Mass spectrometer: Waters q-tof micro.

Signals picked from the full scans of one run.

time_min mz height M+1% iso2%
5.12 1141.389 1.9e3 - -
5.12 747.409 1.4e3 105 -
5.12 748.415 1.3e3 - -
5.12 837.581 2.5e3 - -
5.12 747.260 2.0e3 - -
5.12 1142.878 1.5e3 - -
5.12 776.549 3.2e3 60 -
5.12 613.556 1.8e3 - -
5.12 753.070 1.4e3 - -
5.13 1128.882 3.6e3 80 -
5.13 788.538 1.7e3 - -
5.13 1116.871 1.5e3 - -
5.13 516.514 4.7e3 38 -
5.13 803.618 1.9e3 - -
5.13 747.763 1.7e3 - -
5.14 721.022 1.1e4 - -
5.14 810.558 2.5e3 - -
5.14 1115.365 2.2e3 149 -
5.14 721.090 1.5e3 - -
5.14 811.645 3.5e3 - -
5.14 653.550 3.1e3 47 -
5.14 1126.041 2.8e3 73 -
5.14 1127.039 1.8e3 - -
5.14 751.614 1.4e3 - -
5.14 745.556 8.3e3 - -
5.14 816.557 7.1e3 53 -
5.14 863.634 3.3e3 - -
5.14 1128.380 2.6e3 - -
5.14 721.517 1.6e3 47 -
5.15 810.570 3.1e3 - -
5.15 1141.378 2.0e3 154 -
5.15 777.610 1.4e3 - -
5.15 862.627 6.7e3 - -
5.15 836.565 5.1e3 38 -
5.15 914.661 1.9e3 - -
5.15 747.534 1.7e3 - -
5.15 806.605 1.7e3 40 -
5.15 550.635 1.5e3 - -
5.16 718.560 8.1e3 - -
5.16 392.778 1.8e3 43 -
5.16 837.600 1.4e3 - -
5.16 886.636 2.3e3 - -
5.16 804.590 1.0e4 53 26
5.16 785.567 6.3e3 - -
5.17 756.568 2.6e3 - -
5.17 811.669 2.4e3 - -
5.17 629.550 9.5e3 45 -
5.17 866.654 5.9e3 - -
5.17 814.546 2.2e3 53 -
5.17 811.585 1.9e3 - -
5.17 808.528 1.7e3 - -
5.17 788.548 2.1e3 - -
5.17 510.299 1.4e3 - -
5.18 800.550 8.4e3 59 -
5.18 876.590 3.6e3 - -
5.18 637.553 2.7e3 - -
5.18 877.582 1.6e3 72 -
5.18 643.529 1.6e3 50 -
5.18 808.589 5.5e3 48 -
5.18 361.273 2.2e3 - -
5.20 392.292 6.3e3 27 -
5.20 660.556 6.0e3 51 13
5.20 611.539 5.1e3 53 -
5.20 484.282 3.6e3 - -
5.20 686.572 2.4e3 - -
5.20 818.564 4.1e3 - -
5.20 634.540 3.2e3 45 -
5.20 836.542 2.0e3 - -
5.20 665.510 1.8e3 33 -
5.20 706.540 1.1e4 44 16
5.20 731.575 1.5e3 - -
5.20 692.553 1.4e3 - -
5.21 762.530 2.7e3 - -
5.21 790.635 2.3e3 - -
5.21 617.552 2.1e3 57 -
5.21 390.277 4.1e3 26 -
5.21 850.575 4.3e3 - -
5.21 848.613 3.0e3 - -
5.22 698.510 2.5e3 - -
5.22 436.281 2.3e3 21 -
5.22 558.507 1.3e3 38 -
5.22 820.618 8.8e3 48 -
5.22 755.552 7.0e3 - -
5.22 523.471 3.5e3 43 -
5.22 751.542 2.5e3 - -
5.22 563.464 2.3e3 43 -
5.22 763.526 1.4e3 - -
5.23 823.629 4.2e3 - -
5.23 735.568 3.5e3 - -
5.23 285.243 3.4e3 - -
5.23 587.538 1.5e3 - -
5.23 561.524 1.0e4 44 -
5.23 591.534 8.0e3 41 14
5.23 811.643 7.4e3 - -
5.23 462.297 5.2e3 26 -
5.23 746.510 3.2e3 48 -
5.23 836.569 3.1e3 - -
5.23 776.533 1.9e3 - -
5.23 313.274 9.0e3 - -
5.23 364.262 7.4e3 21 -
5.23 339.290 6.7e3 29 -
5.23 740.494 2.7e3 49 22
5.23 816.572 1.7e3 - -
5.23 665.461 1.4e3 - -
5.24 852.647 1.1e4 47 17
5.24 584.525 7.3e3 41 -
5.24 549.488 6.5e3 48 -
5.24 850.568 2.0e3 - -
5.24 312.264 2.0e3 - -
5.24 726.559 1.8e3 - -
5.24 567.499 1.9e3 45 -
5.24 832.611 1.6e3 - -
5.24 846.601 4.2e3 74 -
5.24 314.278 2.6e3 - -
5.25 589.480 9.9e3 57 14
5.25 311.258 7.4e3 28 -
5.25 610.540 6.3e3 - -
5.25 575.506 5.6e3 31 25
5.25 605.454 5.1e3 38 -
5.25 750.540 4.8e3 - -
5.25 708.506 2.7e3 39 -
5.25 721.502 2.4e3 - -
5.25 718.563 2.0e3 - -
5.25 862.608 1.6e3 - -
5.25 615.497 8.1e3 37 10
5.25 524.539 5.9e3 44 -
5.25 631.469 4.6e3 47 -
5.25 765.603 1.7e3 - -
5.25 665.451 1.4e3 - -
5.25 727.541 1.4e3 - -
5.25 848.643 8.0e3 54 -
5.25 761.581 3.4e3 - -
5.25 149.023 3.0e3 - -
5.25 338.342 2.5e3 - -
5.25 612.554 1.4e3 - -
5.25 783.560 1.3e3 - -
5.26 802.565 3.9e3 - -
5.26 806.598 1.9e3 - -
5.26 844.624 1.4e3 - -
5.26 593.516 1.9e3 - -
5.26 102.128 1.8e3 - -
5.26 848.652 6.7e3 - -
5.26 792.574 5.6e3 - -
5.26 802.576 4.5e3 - -
5.26 726.539 3.7e3 - -
5.26 825.654 3.6e3 - -
5.26 808.605 2.2e3 42 -
5.27 756.581 8.3e3 29 -
5.27 730.568 6.6e3 34 -
5.27 842.590 2.4e3 42 -
5.27 892.672 2.0e3 - -
5.27 895.575 1.4e3 75 -
5.27 745.549 1.3e3 - -
5.27 886.628 3.7e3 55 -
5.27 821.605 3.5e3 - -
5.27 904.602 3.4e3 - -
5.27 788.538 2.1e3 - -
5.28 878.587 8.8e3 58 19
5.28 852.587 5.7e3 69 24
5.28 776.557 5.1e3 42 -
5.28 706.559 3.6e3 - -
5.28 824.595 2.0e3 - -
5.28 807.619 1.6e3 - -
5.28 563.533 2.4e3 - -
5.28 613.555 2.0e3 49 -
5.28 564.544 1.3e3 - -
5.28 788.680 6.2e3 - -
5.28 828.576 4.3e3 - -
5.28 844.594 2.1e3 38 -
5.28 727.548 1.5e3 - -
5.28 894.552 1.4e3 48 -
5.29 820.584 6.9e3 - -
5.29 846.666 4.6e3 47 -
5.29 793.606 2.7e3 - -
5.29 847.684 2.0e3 - -
5.29 678.543 5.7e3 36 -
5.29 563.541 2.5e3 - -
5.29 787.598 1.7e3 - -
5.29 848.623 1.6e3 - -
5.29 849.642 1.5e3 - -
5.30 853.641 2.5e3 - -
5.30 759.614 1.8e3 - -
5.30 799.599 1.1e4 - -
5.30 788.523 3.6e3 54 -
5.30 916.676 1.6e3 65 -
5.31 655.567 1.1e4 48 14
5.31 807.601 3.1e3 - -
5.31 834.534 2.2e3 - -
5.31 554.550 2.9e3 - -
5.31 575.504 1.8e3 - -
5.31 778.585 1.6e3 - -
5.31 788.447 1.5e3 - -
5.31 804.589 4.1e3 - -
5.31 733.586 3.0e3 - -
5.32 1192.907 1.8e3 - -
5.32 795.084 1.6e3 - -
5.33 766.604 1.1e4 - -
5.33 852.579 5.0e3 43 -
5.33 805.592 2.0e3 50 -
5.33 828.641 1.9e3 - -
